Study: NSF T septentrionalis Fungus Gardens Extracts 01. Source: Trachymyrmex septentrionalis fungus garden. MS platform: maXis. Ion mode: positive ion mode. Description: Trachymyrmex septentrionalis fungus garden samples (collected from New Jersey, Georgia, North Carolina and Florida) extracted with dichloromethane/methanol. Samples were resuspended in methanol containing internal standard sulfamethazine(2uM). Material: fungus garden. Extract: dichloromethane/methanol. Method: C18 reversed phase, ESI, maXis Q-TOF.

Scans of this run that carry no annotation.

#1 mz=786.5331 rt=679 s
189.1349 4
419.2317 2
439.2018 3
440.2109 3
495.2633 47
496.2698 12
496.3229 2
501.3649 2
527.3906 3
551.2690 3
551.3239 90
552.3304 35
553.3388 10
592.2109 4
604.8511 3
606.0560 4
607.3912 100
608.3940 41
609.3915 8
647.4197 3
663.4531 26
664.4565 15
665.4501 3
666.3287 2
765.5474 4
765.6450 3
784.5536 2
784.6032 5

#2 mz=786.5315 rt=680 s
217.1939 4
363.1818 4
383.1304 4
439.1985 3
439.2239 5
440.2019 3
459.3770 3
475.3425 3
495.2626 33
496.1472 2
496.2724 22
496.8248 4
551.3253 100
552.3317 29
553.3293 10
602.5016 4
607.3904 74
607.5757 4
608.3918 29
608.4763 5
609.4020 4
611.8510 3
663.4583 38
664.4500 8
665.4646 6
763.5130 4
783.5999 3
784.1131 3

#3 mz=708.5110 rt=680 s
257.2245 6
305.1616 3
381.3444 3
421.2764 3
439.2000 8
446.3758 4
449.4958 4
495.2672 72
496.2730 31
497.2752 4
547.7723 3
551.2657 3
551.3260 89
552.3321 37
553.3333 13
592.3805 4
607.3864 100
608.3921 54
609.4034 8
643.4929 4
647.4260 11
663.4510 39
664.4499 22
666.8193 3
686.4353 5
687.4470 7
689.4299 3
692.6450 4

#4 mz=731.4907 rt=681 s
184.0775 6
361.3146 9
417.3327 9
444.3648 5
493.2390 7
495.2660 20
551.3300 14
552.3167 14
563.3362 6
607.3955 21
608.4070 12
647.4179 24
648.4161 5
662.4380 14
664.4679 6
666.3299 8
685.4537 6
686.4347 79
687.4409 100
688.4366 25
689.4590 10
691.9234 13
692.4066 22
693.4408 8
720.3758 8
721.3856 12
722.3741 11
723.4921 8

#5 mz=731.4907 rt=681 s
171.0300 3
338.1988 8
355.2695 4
363.3317 7
386.1843 12
449.3065 6
474.3532 3
495.2612 12
551.3365 10
552.3325 11
607.3927 37
607.5898 6
608.4082 15
617.4340 8
624.1998 5
647.4138 13
647.4669 9
661.4407 3
673.5670 8
686.4384 71
687.4450 100
688.4534 29
689.4677 6
691.4496 14
697.6074 6
705.4669 4
705.9758 9
720.3918 11

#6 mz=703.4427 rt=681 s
186.0173 11
199.0577 10
204.1825 14
215.1753 12
284.2660 14
285.0021 12
305.1577 12
350.1639 11
381.3168 14
391.2906 8
409.3484 10
411.4109 14
426.3432 8
427.1180 11
477.3327 9
495.2530 11
562.4833 9
577.5095 9
607.3874 25
607.4565 16
610.4048 7
625.5447 8
632.5557 24
641.4781 12
685.4293 100
686.4349 91
687.4429 45
701.4073 13

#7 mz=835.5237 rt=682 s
173.0751 19
208.0282 10
221.0922 17
225.0435 22
226.0470 32
227.0412 12
239.0961 36
240.0958 14
266.9972 13
281.0487 15
285.0092 18
286.0140 9
299.0609 68
300.0626 32
301.0652 22
344.9768 19
345.9876 18
355.0733 100
356.0708 72
357.0672 31
359.0273 17
360.0237 14
361.0345 24
415.0378 13
416.0309 14
431.0868 9
495.2690 10
579.1239 10

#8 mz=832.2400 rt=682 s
173.0790 5
221.0854 10
223.0596 7
225.0493 9
227.0462 4
239.0978 24
240.0945 7
267.0025 5
281.0516 13
282.0564 6
285.0093 10
295.0976 6
299.0619 58
303.0166 6
313.1148 6
341.0299 6
355.0677 100
356.0713 27
357.0686 19
359.0282 29
360.0280 9
373.0809 15
415.0382 22
417.0341 5
418.9913 9
419.0204 5
419.9944 5
429.0888 16

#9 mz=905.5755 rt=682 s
221.0850 8
225.0426 7
239.0972 10
244.1112 7
299.0610 10
341.0203 7
355.0690 34
356.0666 14
359.0293 10
360.0262 8
415.0435 12
429.0885 14
430.0862 10
431.0868 11
555.2356 8
565.2504 7
575.5072 10
593.2756 12
599.5050 10
607.2543 7
625.2618 22
675.3157 34
676.3335 16
677.3210 10
781.5930 9
887.5607 7
903.5647 37
905.5842 100

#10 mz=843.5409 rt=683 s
180.1231 1
182.1187 1
213.1103 1
219.0484 1
222.0649 2
317.0929 1
391.1856 1
437.2542 1
491.1946 2
503.2439 44
504.2469 18
505.2502 7
521.2551 11
522.2657 3
537.3896 1
563.4661 1
564.2368 2
565.2454 100
565.3882 1
565.5153 1
566.2472 42
567.2490 6
585.3954 1
705.4962 1
822.6601 1
841.1711 1
841.6965 2
843.5405 10

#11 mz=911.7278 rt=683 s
225.0405 22
300.0641 52
342.0139 22
355.0679 39
357.0657 28
359.0308 26
431.0876 30
485.3701 24
555.2373 100
556.2393 34
597.4908 20
613.4980 20
631.2518 20
632.2527 19
635.2731 18
637.2706 33
656.4995 24
757.5936 27
781.5829 26
782.6049 25
783.6046 50
894.7256 22
907.5948 23
907.6611 18
909.5516 17
909.6056 24
909.7053 20
911.7292 45

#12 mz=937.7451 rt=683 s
461.3611 34
531.3632 25
569.2379 28
583.2272 61
623.2849 41
661.2640 27
723.5732 39
751.5803 31
765.5889 32
766.6102 55
783.6144 34
795.6057 29
805.6078 69
806.6354 61
807.6107 45
807.6633 36
809.6247 100
810.6390 65
836.6332 33
859.5901 29
881.7574 44
882.7610 30
919.7399 41
934.5642 34
934.7322 26
935.5907 35
935.7214 45
937.7568 91

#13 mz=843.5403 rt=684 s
182.1891 2
220.1333 1
261.1962 1
304.1724 1
309.1104 1
338.1709 1
421.2735 1
473.3482 1
492.2010 1
503.2437 44
504.2466 17
505.2508 2
521.2537 10
522.2518 2
543.4047 1
554.0242 1
564.2303 3
565.2451 100
566.2473 34
567.2482 8
568.2611 1
685.4265 1
701.5840 1
710.4490 2
761.5103 2
784.6188 1
816.5948 2
843.5382 6

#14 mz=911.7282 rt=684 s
239.0913 30
283.0474 28
299.0605 67
300.0638 25
337.2314 25
341.0185 24
355.0711 77
356.0720 58
357.0693 28
359.0288 36
361.0268 33
429.0845 41
431.0869 49
432.0852 32
485.3546 26
555.2346 94
556.2352 37
576.5055 25
631.2430 28
632.2552 45
656.4938 23
757.5770 26
781.5930 41
784.6034 22
785.6063 29
809.6241 36
909.5663 32
911.7370 100

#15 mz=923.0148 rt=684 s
261.1078 8
336.0179 8
355.1497 7
373.3453 7
429.3777 8
495.2742 13
577.5373 8
580.2759 7
594.2753 8
623.2211 8
633.5387 7
640.2806 23
641.2841 9
645.2674 7
677.9830 8
791.1967 7
821.5424 10
866.5202 12
875.7328 8
886.5658 20
918.5856 32
918.7256 10
919.6006 71
919.7466 33
920.5925 71
920.6638 22
920.7449 34
923.0122 100

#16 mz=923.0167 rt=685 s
193.1244 6
257.1716 5
353.1183 5
420.1968 8
517.4115 6
569.2211 6
570.2165 6
578.2564 5
609.2494 5
637.3510 7
639.2772 6
645.2286 14
646.2115 7
705.5620 7
799.5598 15
800.5532 10
866.5210 7
886.5722 7
901.5363 13
917.9221 6
918.5778 15
918.6516 8
919.5764 73
919.7261 10
920.5967 76
920.6708 17
920.7375 14
923.0162 100

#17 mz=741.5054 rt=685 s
203.1416 6
235.1427 6
261.1626 5
269.1100 5
297.2614 4
317.2056 4
338.2530 3
409.3545 8
411.3345 4
412.3606 5
485.5437 4
519.3860 4
562.5599 3
579.4822 3
593.3007 3
630.5895 3
725.4968 4
738.4877 4
738.5423 3
738.5753 3
739.4817 4
739.6346 6
741.5085 100

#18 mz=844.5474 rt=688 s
231.1969 8
323.1088 8
370.2211 8
473.3264 8
503.2458 51
504.2474 26
505.2912 7
505.3900 10
522.2501 10
522.3968 6
523.2658 6
564.2623 12
565.2440 100
566.2516 24
566.3215 7
570.2281 6
570.2609 9
633.0052 8
705.4904 10
716.5021 7
757.6162 7
785.6579 8
788.6099 8
796.5797 8
826.6670 6
841.6741 10
842.8077 7
844.5547 8

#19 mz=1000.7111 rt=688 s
218.1223 17
239.0908 17
268.1705 18
297.0775 17
305.1498 21
338.1371 18
355.1526 23
359.1389 16
367.1025 18
388.1829 19
405.2170 18
405.2906 19
429.1897 18
430.0924 27
464.2936 17
490.0450 15
549.2520 16
622.1547 17
625.0281 18
634.4195 17
657.5008 15
661.2386 16
674.4416 15
685.0303 15
774.5497 17
807.6025 24
998.6912 35
1000.7071 100

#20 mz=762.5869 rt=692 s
184.0736 9
222.1463 5
234.1493 9
336.2328 6
353.2273 6
367.2087 8
372.1772 6
448.3420 7
466.2974 6
494.3370 14
604.4691 17
606.4756 20
632.4570 5
650.4526 14
651.4534 12
652.4560 6
701.3141 6
706.6380 6
729.5731 7
748.6471 9
758.6357 9
759.4661 8
759.5424 7
759.5917 15
759.6479 9
760.5927 8
760.6602 8
762.5911 100

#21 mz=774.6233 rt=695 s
218.2053 8
225.0442 13
231.2113 7
245.2210 12
302.1100 8
356.0698 15
462.9763 10
490.2979 9
491.3707 16
521.3829 9
573.4894 8
600.4595 9
638.4637 9
659.5461 10
675.4952 14
688.4783 9
703.6030 9
706.6310 100
707.6274 54
708.6229 23
716.5662 12
749.9952 8
770.7619 8
771.5713 12
771.7018 8
772.6179 17
772.6960 8
774.6322 15

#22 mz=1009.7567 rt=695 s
229.1392 22
302.1770 18
332.1480 20
332.1879 14
351.1365 19
358.1656 25
388.1695 54
404.1718 16
406.1863 89
407.1858 100
408.1924 18
417.3454 15
424.1930 16
424.2564 17
466.2109 27
532.3146 19
536.3209 25
689.4548 15
722.5190 14
766.5977 18
853.6266 15
885.6904 14
889.5168 16
907.9484 15
937.7361 18
950.7260 16
994.7177 17
1005.7092 59

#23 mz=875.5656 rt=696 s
339.3179 5
359.2910 7
397.3017 7
533.2587 8
534.2647 6
553.2772 11
554.2808 8
554.3020 7
568.4537 5
581.2706 5
592.2632 18
593.2734 100
594.2771 40
596.2602 20
597.2740 40
598.2565 8
814.5302 11
831.5897 15
832.5743 7
855.6877 7
870.5624 14
871.5779 53
872.5663 55
872.6641 8
873.5522 86
873.6272 17
873.6712 21
875.5641 42

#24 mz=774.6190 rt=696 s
229.2059 14
254.9481 9
260.2446 11
285.0743 12
309.2475 9
323.2058 12
363.2148 11
365.2191 7
387.2714 10
407.3658 11
431.3286 8
434.1698 9
475.3276 12
489.4584 12
643.4761 8
706.6408 100
707.6335 63
708.6229 16
728.6013 8
728.6414 13
740.6240 17
742.4518 13
756.6095 7
770.5799 10
771.4962 12
771.6086 17
772.6080 14
773.0499 12

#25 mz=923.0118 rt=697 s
334.1633 12
491.2534 12
518.2336 13
521.2531 15
535.2330 11
562.2485 14
563.2670 22
571.2304 23
578.2888 20
579.2824 11
580.2960 13
591.2554 14
592.2650 14
603.2593 16
622.2789 18
623.2728 27
637.4662 11
799.5450 50
800.5566 42
821.5477 18
902.5635 11
903.5623 23
919.5630 54
919.6476 65
920.5619 67
920.6486 76
920.7207 13
923.0043 100

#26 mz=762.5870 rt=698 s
184.0803 4
199.1072 3
216.1344 3
234.1475 6
244.1372 3
260.1253 4
296.3061 3
299.0538 3
324.1422 3
365.2257 3
392.2853 4
416.0290 4
494.3434 8
576.4211 3
577.5178 4
605.4747 4
606.4684 15
607.4695 4
608.4795 3
650.4630 26
651.4688 6
652.4595 3
706.6390 10
707.6309 5
708.6430 3
760.5816 4
760.6118 4
762.5850 100

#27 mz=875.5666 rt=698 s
533.2632 27
534.2624 10
535.2664 8
537.2346 7
541.3679 9
542.4398 7
553.2794 21
554.2700 7
555.2625 7
592.2640 37
593.2742 100
594.2778 58
594.3685 7
596.2689 11
597.2714 36
598.2692 6
599.2448 10
606.3953 9
632.5999 7
813.5266 10
831.5785 8
839.5232 9
871.5715 62
872.5745 67
873.0782 9
873.4794 6
873.5562 93
875.5634 52

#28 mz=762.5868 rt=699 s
184.0710 4
248.2499 3
276.0782 3
280.1472 4
336.2160 3
352.1311 3
364.2085 3
380.2053 4
392.2895 3
403.2413 3
408.1892 4
448.3241 4
448.3669 4
449.3501 4
492.3448 3
494.3496 9
538.3337 8
551.4350 3
604.4580 3
605.4401 4
606.4693 8
607.4741 6
650.4617 14
651.4626 9
652.4699 6
704.6230 3
706.6204 7
762.5879 100

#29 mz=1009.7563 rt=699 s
324.1725 9
344.1762 11
360.1694 11
369.1593 14
378.1983 13
388.1757 10
389.1795 10
406.1826 100
407.1964 39
437.1907 11
461.2407 10
500.3176 13
519.3265 12
520.2175 9
563.3422 10
594.9487 10
623.2568 11
655.4791 9
697.0783 13
766.5670 10
775.0144 10
788.5963 10
939.7747 17
1005.6885 23
1006.5894 15
1006.6930 14
1007.7672 19
1009.7616 33

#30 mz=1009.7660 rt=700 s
273.1142 17
287.9300 12
298.1744 10
299.0642 12
319.1111 10
332.1820 9
340.1140 9
355.0704 14
395.1512 11
406.1896 100
407.1905 18
422.2220 10
424.1894 11
479.2433 11
534.3458 13
536.3137 17
559.2477 10
577.3252 11
623.4230 12
649.4604 10
669.1441 13
710.5560 10
780.5318 10
810.6310 10
840.5518 10
938.7687 11
1006.7073 32
1007.6925 11
